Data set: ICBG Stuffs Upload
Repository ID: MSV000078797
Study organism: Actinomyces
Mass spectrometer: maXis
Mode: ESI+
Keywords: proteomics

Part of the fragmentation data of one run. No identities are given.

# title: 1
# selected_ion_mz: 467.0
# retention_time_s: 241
m/e          rel_int
103.1        32
120.1        100
143.1        42
143.1        30
145.1        29
164.8        30
171.1        28
177.1        32
183.1        29
187.0        33
189.6        31
199.1        34
241.1        35
249.6        30
267.1        36
267.1        32
294.1        34
306.6        37
317.1        36
322.1        31
332.7        40
360.1        30
383.2        33
406.2        29
408.7        32
409.7        33
412.3        38
417.7        32

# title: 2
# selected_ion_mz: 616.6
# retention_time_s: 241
m/e          rel_int
77.9         37
88.8         52
108.3        44
127.1        38
136.1        43
156.5        43
157.1        38
171.1        100
177.1        91
209.0        37
216.1        37
243.1        48
258.1        38
286.8        40
297.1        39
363.9        40
388.7        40
402.7        42
403.7        38
430.7        38
440.2        38
464.2        46
496.7        38
528.3        39
553.2        40
580.3        55
583.9        38
616.3        70

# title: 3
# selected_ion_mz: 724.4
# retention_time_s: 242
m/e          rel_int
127.1        100
130.0        40
143.1        39
145.1        81
171.1        44
171.1        53
183.1        42
185.7        48
211.2        98
229.1        51
244.1        39
279.1        40
286.1        47
300.2        39
324.2        45
343.2        44
384.7        41
395.2        51
426.1        45
496.8        98
498.2        44
530.7        42
536.3        44
553.3        57
554.2        41
555.3        47
601.8        41
668.3        41

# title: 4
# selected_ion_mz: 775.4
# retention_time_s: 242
m/e          rel_int
88.5         22
93.5         21
119.4        19
137.1        23
141.4        20
143.1        20
153.1        21
171.1        23
172.1        31
186.1        28
226.1        18
260.1        100
268.1        25
299.1        22
353.2        19
374.7        20
425.2        20
437.2        25
445.2        19
447.2        18
458.2        23
511.4        22
558.2        18
576.5        19
589.1        22
636.2        22
673.2        19
721.9        18

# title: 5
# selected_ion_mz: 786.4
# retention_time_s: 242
m/e          rel_int
124.7        38
143.1        43
151.1        40
155.1        37
190.4        43
211.1        36
219.1        40
232.0        40
242.1        37
256.2        42
260.1        100
283.1        35
284.2        38
328.2        35
356.2        35
480.2        42
508.7        38
519.2        35
530.6        35
564.3        46
600.8        38
643.0        38
660.8        43
722.8        57
741.3        40
752.4        39
753.3        40
774.4        41

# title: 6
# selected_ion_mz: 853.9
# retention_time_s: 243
m/e          rel_int
120.1        26
143.1        49
155.1        40
171.1        89
171.1        26
242.1        100
257.1        18
268.1        25
299.1        22
313.2        32
318.1        35
327.2        18
341.2        20
370.2        31
387.2        35
416.2        60
416.3        23
417.2        19
453.2        19
470.2        19
487.3        24
633.3        28
640.3        32
663.3        19
748.4        33
800.4        21
820.4        18
830.4        29

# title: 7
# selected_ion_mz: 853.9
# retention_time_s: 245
m/e          rel_int
143.1        34
157.1        30
171.1        75
214.1        38
233.1        21
242.1        100
268.1        26
271.1        22
283.1        35
313.2        68
318.1        26
325.1        34
341.2        25
380.2        29
387.2        32
415.2        33
416.2        52
437.7        21
448.2        21
487.2        29
523.3        23
543.3        23
563.3        27
580.6        22
628.3        39
707.8        24
748.3        36
805.4        26

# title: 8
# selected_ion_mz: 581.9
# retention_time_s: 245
m/e          rel_int
90.2         40
120.1        57
127.1        100
142.0        41
143.1        43
203.6        41
204.6        39
218.1        43
239.6        42
247.1        38
268.1        38
275.1        42
298.1        71
309.1        42
329.9        40
355.1        42
360.7        47
363.1        42
412.7        48
419.6        41
455.2        47
463.2        43
526.2        38
527.2        44
529.7        43
541.7        39
545.2        49
547.2        43

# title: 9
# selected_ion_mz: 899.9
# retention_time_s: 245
m/e          rel_int
127.1        34
165.1        23
171.1        46
175.2        24
188.1        35
226.1        41
232.9        20
242.1        33
313.2        29
314.2        28
410.2        25
487.2        37
534.3        24
594.9        20
640.3        21
694.3        20
699.9        21
713.3        50
741.8        33
742.8        21
750.5        20
763.8        27
777.9        26
778.4        31
827.4        26
835.9        100
836.4        66
893.1        21

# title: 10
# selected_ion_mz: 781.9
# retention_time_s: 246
m/e          rel_int
110.1        64
139.0        59
143.1        96
171.1        80
173.1        61
182.1        71
183.1        82
198.9        61
211.1        59
241.1        76
244.1        100
296.2        60
301.2        68
375.2        64
375.7        71
433.7        75
448.2        61
495.2        71
496.8        72
497.8        73
525.9        69
551.3        65
576.7        61
612.3        76
629.3        61
655.2        68
661.6        64
775.4        67

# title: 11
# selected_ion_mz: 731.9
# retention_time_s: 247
m/e          rel_int
101.1        61
115.1        54
121.1        56
124.7        54
155.1        55
181.1        53
223.1        53
258.1        81
268.1        100
292.1        59
301.2        55
306.1        54
307.1        64
309.1        58
376.2        54
394.6        56
416.2        54
427.2        54
444.2        55
487.7        53
500.3        64
504.2        62
515.2        61
589.7        66
605.3        57
611.7        57
649.3        56
688.3        54

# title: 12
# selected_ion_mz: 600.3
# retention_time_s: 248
m/e          rel_int
115.1        65
117.3        42
120.1        50
130.1        56
141.1        43
141.1        48
155.1        59
168.1        45
173.1        55
181.1        52
185.1        61
197.1        41
223.1        39
224.1        39
228.1        49
240.1        39
272.1        50
288.6        43
302.7        38
320.6        45
337.2        58
353.2        44
393.7        44
396.2        41
424.2        46
478.2        39
526.3        49
554.3        100
